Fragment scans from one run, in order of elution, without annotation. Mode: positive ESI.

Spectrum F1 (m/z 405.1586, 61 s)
59.0546:139|59.0676:70|87.0466:68|175.0148:300|175.1285:36|195.0399:195|198.1281:128|238.9210:168|293.0322:155|293.0709:124|345.2386:135|346.0065:51|346.0324:195|347.1523:237|349.0918:833|369.2740:35|387.3253:71|387.3377:107|387.7865:71|388.1840:250|405.1574:999

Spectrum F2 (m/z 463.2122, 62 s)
59.0628:212|88.0777:31|195.0370:28|213.9922:6|257.0622:6|262.9780:10|293.2177:10|296.8702:23|338.8996:11|338.9944:15|342.0206:7|375.0651:12|376.2480:55|376.2645:133|376.2829:27|384.9616:16|403.0103:16|403.0754:53|403.1349:54|403.1633:8|403.2511:8|445.3667:11|463.2126:999

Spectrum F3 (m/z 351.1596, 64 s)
133.0258:127|149.0235:50|165.0711:212|190.9375:76|193.0641:659|193.0883:57|202.0708:176|203.0872:78|205.0822:20|215.0866:61|221.0558:82|221.0957:143|231.0874:251|232.9809:105|233.0638:105|233.0840:42|246.8672:86|259.0692:44|259.0791:166|262.0757:89|277.0878:999|295.0844:47|295.0987:71|334.1603:226

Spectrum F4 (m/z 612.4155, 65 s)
71.0840:24|85.1000:7|87.0469:14|89.0598:49|121.0572:21|133.0856:46|165.0877:16|177.1114:42|193.0946:7|195.0341:10|209.1219:10|221.1374:22|237.0887:6|243.1502:30|247.2095:9|265.1646:8|291.2333:65|335.2525:9|335.2693:13|353.2086:9|540.8257:62|552.0679:6|603.8728:27|603.8922:122|603.9170:47|604.3874:12|604.4221:12|612.4139:999

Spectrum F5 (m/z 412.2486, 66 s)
55.0554:34|59.0656:16|72.0783:13|83.0874:71|100.1119:999|130.0458:18|146.8729:19|148.8936:25|150.0264:32|217.0209:15|218.0200:30|232.9817:173|250.9836:33|292.0230:35|293.0025:218|293.0308:26|305.9392:18|311.0157:36|320.2507:28|320.2662:64|329.1995:19|352.0359:95|352.0580:155|359.2918:112|377.2985:10|377.3177:10|395.3826:20|412.2479:849

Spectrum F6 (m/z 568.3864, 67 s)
71.0887:11|89.0607:73|124.9942:11|133.0900:15|165.0876:42|175.0945:35|177.1079:22|184.0727:999|221.1570:20|243.1503:10|247.2031:83|274.2820:98|291.2336:34|317.2516:47|407.2099:40|508.3580:15|533.3802:45|550.3297:154|551.3434:31|559.8743:145|566.5264:16|568.3899:985

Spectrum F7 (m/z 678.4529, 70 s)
57.0741:6|87.0500:10|89.0592:38|133.0864:80|175.0970:10|177.1092:35|177.1245:14|247.2030:20|247.2135:16|273.2135:34|291.2290:92|295.6935:18|351.2091:10|502.3622:17|534.3362:6|572.2605:56|617.1622:52|617.2078:19|618.1478:25|618.1768:250|618.1971:44|661.4727:7|669.9324:165|678.4543:999

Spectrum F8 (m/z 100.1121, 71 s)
53.0425:31|55.0574:999|59.0607:10|83.0879:726|100.1138:515

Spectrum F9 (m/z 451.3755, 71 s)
59.0623:705|214.9555:122|245.2305:65|337.2069:306|398.3185:166|415.3413:340|433.3714:521|434.1515:999|434.1794:261

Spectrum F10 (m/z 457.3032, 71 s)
59.0630:270|152.1559:6|199.0710:19|232.9788:7|295.1794:16|296.2862:8|314.9741:38|314.9964:8|334.8991:8|337.2068:104|338.9676:13|396.9898:129|397.2275:45|399.2462:123|399.2881:9|404.3248:18|421.3548:14|422.3491:28|440.3144:19|457.3049:999

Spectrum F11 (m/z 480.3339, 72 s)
59.0592:34|89.0609:56|133.0829:138|165.0907:115|207.0335:43|223.0646:423|225.0500:134|281.0493:575|291.2271:331|297.0786:308|299.0779:52|327.2531:54|353.1123:56|355.0693:309|420.1997:183|420.2257:489|427.2913:185|427.3219:123|445.3305:315|445.3573:252|463.1494:193|471.8151:324|480.3383:999

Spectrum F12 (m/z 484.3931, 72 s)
85.1048:40|89.0569:51|133.0833:57|147.1158:40|151.1452:40|173.1353:57|229.2216:50|279.2443:73|285.1822:55|295.2255:37|301.2357:133|333.2765:159|377.1964:42|389.3170:86|389.3533:108|403.3542:318|403.3744:44|413.3251:78|413.3393:433|421.3500:67|421.3675:269|424.1318:67|431.3595:999|431.4067:68|449.3640:587|449.3856:220|467.3564:599|467.3810:470

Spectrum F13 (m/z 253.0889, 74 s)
59.0625:387|88.9380:36|110.9439:13|114.9525:36|116.9683:690|134.9781:43|152.9903:26|193.0007:12|195.0359:999|253.0907:85

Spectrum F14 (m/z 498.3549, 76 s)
57.0756:18|100.1121:100|101.0979:22|143.0076:14|186.0740:21|199.0772:183|199.0973:25|299.1621:244|299.1871:17|337.0990:22|372.9649:30|399.2496:999|399.2827:88|463.1089:34|481.3594:43|498.3540:292

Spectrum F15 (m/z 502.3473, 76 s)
71.0872:27|89.0653:21|91.0551:22|93.0700:44|119.0856:35|133.0885:34|133.0997:17|151.1198:20|161.1336:16|163.1532:17|169.1167:38|185.1319:22|203.1786:41|216.0625:87|247.2092:36|263.2334:45|269.2286:73|281.2497:141|287.2359:16|291.2416:25|299.2570:50|361.2737:999|413.3479:20|431.3524:54|467.3711:55|485.3664:36|485.3888:116|493.8373:86

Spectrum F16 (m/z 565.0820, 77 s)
116.9679:60|152.9922:26|184.8520:12|195.0365:283|252.9593:14|268.9582:44|310.9852:32|311.0066:26|329.0054:114|329.0220:16|353.0410:22|369.8935:17|371.0538:999|371.0904:11|372.0592:17|503.1898:13|504.1875:13|505.3131:33|524.7297:20|565.0820:120

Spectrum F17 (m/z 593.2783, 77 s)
116.9675:128|134.9696:26|195.0366:999|299.1484:35|399.2469:192|472.9796:59|494.3289:30|533.2618:16|533.3400:31|576.2141:33|576.4309:41|593.2828:528

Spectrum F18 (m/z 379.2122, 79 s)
98.9748:25|100.1142:85|113.1344:26|149.0217:199|149.0312:38|154.9348:99|195.0616:26|196.9439:174|198.9523:44|202.0526:44|214.9531:999|216.9586:46|217.0150:82|256.9600:161|256.9704:83|257.9702:100|258.9432:130|258.9622:131|260.9535:40|275.0055:38|276.9713:43|279.0881:35|279.1034:48|280.0913:130|280.1043:73|296.9674:32|318.9382:22|318.9673:74

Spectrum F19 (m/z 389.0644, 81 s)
116.9685:290|134.9772:39|152.9892:33|195.0366:999|371.0082:13|371.0552:218|389.0630:55

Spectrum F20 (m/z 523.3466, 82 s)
59.0630:10|86.0991:22|100.1173:23|104.1080:51|125.0045:7|167.0614:8|184.0736:165|185.0782:103|186.0770:73|365.3012:17|463.1913:13|503.3596:20|505.3082:13|505.3350:110|520.3458:20|523.3486:999

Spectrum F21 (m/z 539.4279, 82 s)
104.1073:407|109.1068:69|121.0986:96|184.0775:59|195.0266:92|196.0350:92|249.2416:69|319.1917:156|319.2073:156|337.2808:121|343.2589:122|371.0708:169|371.1877:316|391.3554:173|405.3716:176|407.3147:177|407.3404:88|408.3180:221|455.1719:187|455.1957:280|502.3201:824|504.4001:418|504.4222:854|509.7841:99|521.4099:525|521.4293:243|522.4147:50|539.4320:999

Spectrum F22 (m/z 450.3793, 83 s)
55.0563:31|59.0626:28|73.0673:270|100.1095:18|145.1206:306|147.1149:17|161.0958:18|195.0353:25|217.1797:174|223.0641:16|225.0562:16|244.9972:39|289.2378:83|376.0961:56|387.3357:21|397.3214:60|409.1846:29|415.3029:95|415.3352:48|432.3305:52|433.1611:488|433.1968:130|433.2260:37|433.2612:15|433.3161:30|433.3493:332|433.3896:30|450.3773:999

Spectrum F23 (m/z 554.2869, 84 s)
104.1088:12|129.0710:18|159.1175:17|161.1288:18|171.1195:12|184.0710:13|187.1490:17|244.0605:15|413.2677:999|483.2344:25|483.2572:13|483.3650:13|483.3876:29|496.3301:118|496.3558:32|501.3841:72|501.4064:24|503.1674:29|503.1955:17|507.2388:67|519.4030:232|519.4426:30|537.1840:13|537.4100:147|542.3162:22|542.3384:13|544.3377:13|554.2853:861

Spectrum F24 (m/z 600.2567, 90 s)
59.0632:144|133.0879:14|146.9838:12|184.0704:13|274.1873:12|313.2731:15|343.1958:24|372.0389:17|415.2569:38|437.2055:22|459.2468:76|464.1940:17|479.1892:286|482.2139:18|483.2469:15|497.2029:18|518.3238:190|529.4114:12|538.2251:27|538.2760:12|540.2380:89|540.2657:25|540.3285:16|542.3145:25|547.4429:22|565.4325:14|583.4508:23|600.2624:999

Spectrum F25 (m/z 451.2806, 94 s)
59.0634:999|81.0691:88|81.0843:29|195.0356:274|271.1500:215|289.1619:167|306.8849:57|330.9553:59|331.2036:208|349.1929:183|350.1773:61|390.9765:969|391.0806:388|416.3319:67|433.3588:476|434.1657:204|434.1995:136|451.2821:996

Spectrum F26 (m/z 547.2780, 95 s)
104.1084:166|105.1115:45|121.0689:46|133.0897:67|165.0918:54|166.0948:48|177.1181:59|184.0742:999|185.0751:272|209.1153:60|247.2101:40|248.2093:66|291.2297:56|292.2287:40|292.2449:60|324.9103:128|336.2616:85|383.1508:95|403.2393:51|404.2391:65|425.1526:86|427.0109:108|427.0233:53|487.0291:141|529.3353:299|529.3685:126|530.3724:902|547.2776:161

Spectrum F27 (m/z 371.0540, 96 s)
59.0647:153|88.9392:88|116.9672:444|134.9768:109|177.1491:31|195.0354:790|227.1260:88|228.1327:106|252.9583:74|268.2719:172|310.9925:21|311.0087:41|313.1853:41|329.0072:170|353.3415:44|371.0547:999

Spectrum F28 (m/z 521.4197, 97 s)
59.0620:75|104.1091:244|105.1091:100|109.0988:45|111.0431:51|124.9999:109|129.0600:74|166.0723:56|184.0725:999|185.0777:245|195.0374:76|249.2793:34|314.2852:38|343.2640:155|377.3660:42|391.3629:96|449.3627:46|461.2002:93|461.2490:209|461.2649:46|462.2485:402|462.2688:116|467.3847:35|485.3947:95|486.3915:48|503.3249:255|503.3391:413|503.4027:364

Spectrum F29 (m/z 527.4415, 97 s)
59.0630:152|133.0828:86|217.0120:25|327.1945:46|328.2091:162|332.3391:92|333.3200:51|333.3398:56|438.2374:23|509.2831:51|527.4420:999

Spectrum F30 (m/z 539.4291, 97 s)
97.0946:21|117.0691:24|135.1161:25|151.1123:27|163.1480:37|195.0315:51|195.0482:30|204.1488:21|231.2157:22|247.2080:34|279.2359:24|281.2488:67|349.2981:108|379.2807:42|391.3505:201|393.3629:57|407.3056:141|457.3932:23|467.3925:204|468.3878:220|485.3913:88|486.4029:72|503.3740:65|503.4150:268|504.4103:554|521.3129:66|521.4152:999|522.4155:66

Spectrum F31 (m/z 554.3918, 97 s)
104.1081:33|184.0735:183|313.2715:12|478.3259:103|494.7562:12|496.3384:999|554.3921:63

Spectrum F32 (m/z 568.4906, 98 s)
100.1129:50|104.1087:135|146.9784:46|184.0711:119|332.3330:378|332.3641:16|374.3617:23|478.3276:39|496.3362:30|508.3271:67|509.2622:999|509.3104:46|511.2198:20|533.4398:55|550.3176:21|566.5417:57|568.4863:141

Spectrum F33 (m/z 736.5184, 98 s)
104.1083:22|133.0921:20|177.1134:28|305.2427:97|411.2458:35|542.3149:30|542.3897:75|616.1909:32|616.2802:21|616.3100:32|617.1669:21|618.1817:341|674.2208:44|676.2203:33|676.2679:165|676.3084:39|719.4825:97|719.5034:86|736.5251:999

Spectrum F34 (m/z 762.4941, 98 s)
104.1069:38|184.0740:103|195.0315:61|332.3285:79|374.2033:59|459.2504:101|496.3515:39|509.2624:29|510.3506:39|516.3061:30|518.3243:168|519.3233:40|534.2853:50|553.1844:51|561.2649:31|568.3373:409|568.3758:83|568.4800:31|598.3014:32|603.2880:43|615.1788:32|656.2537:22|676.2947:34|702.2211:23|702.2734:100|702.3033:23|704.4157:31|762.4984:999

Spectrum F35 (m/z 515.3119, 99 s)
86.0949:21|104.1068:101|124.9990:13|136.9373:12|162.9482:48|184.0760:10|240.0905:9|260.9106:12|263.0922:12|313.2643:20|313.2753:33|314.0735:14|316.9501:17|359.1860:9|359.2017:29|415.2033:19|419.2493:12|431.1755:32|431.1980:45|455.1621:12|478.2495:58|478.2685:24|478.3315:224|485.7567:13|485.7790:66|485.8081:13|498.2581:9|515.3148:999

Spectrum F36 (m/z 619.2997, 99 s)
184.0760:28|195.0369:71|367.2021:136|459.2564:22|475.2035:133|475.2198:22|478.2574:344|497.3371:68|518.3092:46|534.2789:141|534.3011:206|559.2557:192|559.3275:96|559.3809:96|561.2417:120|619.3048:999

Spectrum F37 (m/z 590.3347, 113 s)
100.1132:44|117.0118:10|147.0222:17|165.0288:34|183.0424:104|184.0713:34|229.0029:260|361.0927:12|379.1098:85|396.0712:27|427.2929:21|433.7844:20|435.1715:999|473.2422:24|491.2319:417|493.4186:55|510.4330:89|510.4573:11|530.2380:14|532.3148:22|532.3425:45|534.2819:11|573.3990:15|573.4396:16|590.3400:570

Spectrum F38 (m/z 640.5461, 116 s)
83.0873:16|100.1132:209|184.0731:21|195.0410:20|217.0240:12|281.2459:23|299.2761:11|317.2721:23|326.3731:13|355.2108:61|356.2216:89|373.2232:24|374.2308:11|446.3406:19|536.2040:37|562.3985:26|579.3980:16|580.3459:31|580.3976:387|583.4733:10|587.4653:25|591.4666:22|604.4005:15|605.4474:48|622.3712:16|622.4099:24|623.4238:29|640.5499:999

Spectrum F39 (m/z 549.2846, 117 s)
59.0631:156|104.1076:10|184.0721:30|185.0755:8|229.0021:9|435.1700:27|490.2331:17|493.2244:13|531.3582:14|547.5214:5|549.2825:999

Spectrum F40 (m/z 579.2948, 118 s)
59.0629:127|184.0743:11|213.0555:10|217.0180:23|229.0039:21|239.0015:37|259.0185:13|298.2722:45|299.2759:33|325.2102:37|337.2051:39|355.2142:214|373.2149:18|373.2325:11|385.2942:90|391.0046:14|411.0511:10|435.1632:17|436.1706:33|458.2076:12|465.1775:52|480.3367:17|519.2317:125|519.3880:10|523.2437:14|561.3862:15|561.4827:22|579.2933:999

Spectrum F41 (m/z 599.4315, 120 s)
59.0627:80|219.1794:13|319.1956:999|337.2069:86|526.3092:19|539.2054:17|539.3539:14|599.4332:539

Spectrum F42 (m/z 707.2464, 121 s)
146.8734:10|148.8891:12|184.0678:10|217.0192:44|232.9831:46|324.9090:55|342.9197:12|369.2122:9|427.0099:705|427.0428:19|427.4254:10|445.0223:95|457.1494:603|495.3376:14|512.3679:41|513.1882:26|513.2131:153|513.2321:94|513.2675:11|513.3464:22|513.3603:11|513.3810:7|532.3276:9|533.3334:7|566.8376:8|645.3250:12|704.9801:8|707.2444:999

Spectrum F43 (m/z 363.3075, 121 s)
116.9641:81|117.0724:27|120.1001:82|121.0904:28|195.0387:35|195.1451:35|217.0248:111|242.9464:117|251.0425:159|303.2137:999|304.2318:438|346.0225:93|346.0336:187

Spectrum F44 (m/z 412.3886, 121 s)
59.0629:578|81.0717:26|83.0842:66|100.1126:283|146.8740:23|148.8842:47|149.0243:100|150.0268:36|151.0285:24|209.1031:56|217.0208:999|218.0195:959|218.0583:57|232.9843:237|292.9936:133|293.0110:170|311.0066:34|333.1440:53|352.0444:91|359.2425:73|359.2946:55|371.1985:37|377.2668:85|394.1607:38|395.2486:77|395.2753:19|395.3145:58|412.3861:798

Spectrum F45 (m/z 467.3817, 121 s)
59.0634:259|195.0298:36|279.2303:43|280.2323:11|286.9762:44|301.2114:45|319.1897:81|325.2089:181|388.3194:38|403.3423:52|404.3529:65|404.3662:52|404.3810:39|407.1964:13|413.3295:99|414.3356:178|423.1630:53|432.3439:40|432.3629:61|432.3804:40|450.3706:206|467.3835:999

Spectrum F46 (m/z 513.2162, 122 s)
104.1087:21|105.1129:12|124.9996:16|184.0716:50|185.0763:35|186.0812:24|187.0844:14|195.0369:17|232.9826:76|250.9919:39|319.1938:54|393.1749:29|457.1507:999|495.3406:49|495.3678:20|496.4078:23|513.2176:546

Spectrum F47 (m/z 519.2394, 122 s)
195.0367:21|217.0202:390|239.0033:853|314.2743:80|325.2155:999|401.2109:121|460.2484:146|460.2650:65

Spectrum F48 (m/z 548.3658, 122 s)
60.0856:5|86.0983:11|104.1080:71|124.9988:8|184.0732:175|195.0348:31|333.2893:12|365.3128:10|407.3177:13|471.2813:10|487.6580:11|489.2343:147|492.2455:9|492.2831:8|505.3153:5|530.3627:102|531.3245:7|546.5824:7|548.3654:999

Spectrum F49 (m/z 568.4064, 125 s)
104.1078:22|184.0730:134|492.3453:68|510.3550:999|568.4042:127

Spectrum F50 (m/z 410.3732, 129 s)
57.0711:13|59.0631:485|71.0873:44|113.1323:32|115.0779:30|121.0277:17|133.0844:25|149.0229:719|167.0329:70|195.0388:14|217.0146:34|261.1430:36|261.1510:16|279.1626:79|293.0003:35|311.1613:14|322.1041:11|350.2374:26|352.3185:11|369.2081:71|375.2206:19|375.2508:17|382.2863:12|393.1939:12|393.2260:171|393.2806:12|393.3213:57|410.3761:999

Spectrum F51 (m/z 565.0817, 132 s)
116.9655:40|134.9778:15|159.0106:11|195.0377:343|210.9069:11|268.9528:30|295.0031:31|310.9928:22|329.0051:164|335.1976:10|341.2536:10|353.0355:10|353.0506:10|365.2675:14|371.0508:999|377.0833:21|433.1479:74|433.1763:18|434.3507:15|461.1711:12|488.2661:12|489.2336:16|494.4070:24|502.8956:16|530.4517:21|547.4470:18|548.4617:21|565.0831:105

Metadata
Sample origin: Homo sapiens
Sample: material: blood plasma; method: QTOF positive mode; treatment: electroconvulsive therapy; time: baseline before first ECT; clinical group: treatment-resistant depression
Title: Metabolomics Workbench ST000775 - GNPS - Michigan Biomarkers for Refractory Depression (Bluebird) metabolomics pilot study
